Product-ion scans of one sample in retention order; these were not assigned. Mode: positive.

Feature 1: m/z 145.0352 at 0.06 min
m/z:
84.9598 97.0076 102.9702 121.9660 122.0191
RelativeIntensity:
27.5 11.6 6.3 6.0 100.0

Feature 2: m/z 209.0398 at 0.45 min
m/z:
84.9598 102.9702 120.9803 125.9855 143.9971 209.0395
RelativeIntensity:
100.0 13.1 6.9 7.9 15.2 84.0

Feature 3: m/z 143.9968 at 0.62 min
m/z:
84.9598 97.0076 102.0130 102.9702 120.0235 120.9807 122.0192
RelativeIntensity:
100.0 15.6 3.4 23.6 35.7 11.0 36.3

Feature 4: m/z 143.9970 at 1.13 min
m/z:
78.9972 84.9598 97.0077 102.9704 120.0237 120.9810 122.0193
RelativeIntensity:
3.1 100.0 12.4 20.7 37.3 11.8 39.2

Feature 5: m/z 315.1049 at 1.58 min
m/z:
56.0451 134.1488 216.1231 315.1051
RelativeIntensity:
3.4 4.7 27.0 100.0

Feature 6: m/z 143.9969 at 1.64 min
m/z:
56.9653 84.9598 97.0076 102.9703 120.0236 120.9810 122.0192
RelativeIntensity:
3.1 100.0 12.9 27.2 36.5 12.6 42.1

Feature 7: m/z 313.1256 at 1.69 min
m/z:
84.9602 157.8205 248.9003 266.9101 313.1248
RelativeIntensity:
8.9 6.8 12.6 11.3 100.0

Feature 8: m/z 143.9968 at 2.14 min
m/z:
78.9972 84.9598 97.0076 102.9702 120.0235 120.9806 122.0192
RelativeIntensity:
3.9 100.0 22.2 22.7 46.2 9.6 51.8

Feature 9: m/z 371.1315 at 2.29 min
m/z:
184.1917 206.1181 210.1474 287.0161 346.3949 371.1323
RelativeIntensity:
5.5 11.9 12.6 6.0 7.0 100.0

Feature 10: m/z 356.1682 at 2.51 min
m/z:
85.0319 311.8511 356.1696
RelativeIntensity:
1.8 1.9 100.0

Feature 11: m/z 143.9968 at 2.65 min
m/z:
56.9652 60.9581 78.9972 84.9598 97.0076 102.0129 102.9703 120.0236 120.9807 121.9661 122.0192
RelativeIntensity:
4.0 4.2 4.0 100.0 20.6 3.6 24.9 59.9 10.9 3.8 70.5

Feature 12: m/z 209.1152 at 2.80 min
m/z:
56.9983 61.9905 70.9900 84.9597 85.9630 102.9702 143.9965 145.8738 149.0592 190.7913 209.1131
RelativeIntensity:
5.1 6.0 5.2 93.8 6.8 8.7 6.8 7.7 26.1 6.8 100.0

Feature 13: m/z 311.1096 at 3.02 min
m/z:
91.9116 126.8961 311.1106
RelativeIntensity:
10.4 6.2 100.0

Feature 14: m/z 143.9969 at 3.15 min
m/z:
60.9581 79.0179 84.9598 88.0232 97.0076 102.9702 120.0235 120.9808 121.9658 122.0191
RelativeIntensity:
4.7 9.2 100.0 4.6 23.5 28.3 50.7 11.9 6.4 91.2

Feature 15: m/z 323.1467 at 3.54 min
m/z:
52.9014 73.9786 125.1090 215.9643 323.1470
RelativeIntensity:
5.4 6.8 7.7 6.8 100.0

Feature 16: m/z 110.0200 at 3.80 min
m/z:
55.0548 67.0546 69.0449 71.0701 81.0700 87.0042 96.0093
RelativeIntensity:
3.3 22.2 3.9 3.3 3.5 100.0 14.1

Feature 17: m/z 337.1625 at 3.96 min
m/z:
63.9772 80.9481 129.9265 185.1000 228.9034 276.2672 337.1619
RelativeIntensity:
5.9 15.1 8.6 8.3 7.2 7.3 100.0

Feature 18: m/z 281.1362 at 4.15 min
m/z:
82.9450 90.0990 159.1301 226.9259 281.1356
RelativeIntensity:
22.2 4.6 4.8 4.2 100.0

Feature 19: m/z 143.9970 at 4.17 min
m/z:
56.9652 60.9582 78.9978 79.0180 84.9598 88.0232 97.0075 102.9703 120.0237 120.9808 121.9664 122.0192
RelativeIntensity:
7.2 11.3 4.6 21.9 100.0 20.5 23.0 20.0 44.8 11.2 12.6 99.3

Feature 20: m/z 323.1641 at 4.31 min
m/z:
56.9712 110.9861 282.1379 286.2839 293.7929 300.1475 318.1595
RelativeIntensity:
4.7 5.8 29.0 6.8 5.5 100.0 27.3

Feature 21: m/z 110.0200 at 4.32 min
m/z:
55.0547 67.0546 69.0449 69.0703 81.0697 87.0041 96.0093
RelativeIntensity:
3.6 14.0 3.7 3.3 3.7 100.0 9.2

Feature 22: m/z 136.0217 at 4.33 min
m/z:
67.0544 91.0546 93.0697 95.0601 95.0854 107.0856 121.0885 136.0216
RelativeIntensity:
3.0 3.5 2.7 2.4 2.5 4.7 3.6 100.0

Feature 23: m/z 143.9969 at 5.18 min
m/z:
56.9652 60.9580 62.9294 70.0129 79.0180 84.9597 88.0232 97.0076 102.9702 103.9554 120.0236 120.9808 121.9661 122.0192
RelativeIntensity:
11.2 11.4 14.1 9.5 93.2 86.7 64.6 17.6 27.9 10.5 24.3 11.1 97.7 100.0

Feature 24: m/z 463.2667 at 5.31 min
m/z:
57.0702 262.7985 326.9986 356.3727 463.2661
RelativeIntensity:
2.1 2.7 3.2 2.9 100.0

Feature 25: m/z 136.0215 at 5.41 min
m/z:
70.9420 91.0544 93.0699 107.0854 109.0760 121.0885 136.0216
RelativeIntensity:
2.4 3.7 3.7 2.2 4.1 2.4 100.0

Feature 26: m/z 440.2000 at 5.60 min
m/z:
61.9271 62.0700 69.0338 185.1534 275.1992 358.3594 365.7158 440.2014
RelativeIntensity:
13.5 14.7 14.4 17.3 32.5 18.4 18.9 100.0

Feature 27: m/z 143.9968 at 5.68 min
m/z:
56.9653 60.9581 62.9294 70.0127 79.0180 84.9597 88.0231 97.0076 102.9704 103.9555 120.0236 120.9808 121.9660 122.0191
RelativeIntensity:
13.1 14.0 16.5 15.4 100.0 69.5 89.5 10.1 19.1 11.1 17.3 9.1 85.6 66.0

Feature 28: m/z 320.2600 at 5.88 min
m/z:
80.9481 89.0599 123.8817 135.9442 281.1693 320.2564
RelativeIntensity:
15.2 14.0 7.1 6.2 7.4 100.0

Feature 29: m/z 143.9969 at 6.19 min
m/z:
56.9653 60.9581 62.9294 70.0129 79.0180 84.9598 88.0232 102.9705 103.9554 120.0236 120.9651 120.9807 121.9661 122.0192
RelativeIntensity:
10.7 9.9 14.7 11.1 100.0 41.0 76.1 9.6 4.0 3.9 3.8 4.0 80.9 31.4

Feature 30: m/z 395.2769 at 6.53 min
m/z:
51.9875 80.9481 151.0047 300.9966 395.2776
RelativeIntensity:
3.3 7.8 3.9 4.7 100.0

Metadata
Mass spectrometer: Q Exactive
Method: C18 positive mode Q Exactive
Run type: blank
Data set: ONR Primary - Human-Plasma
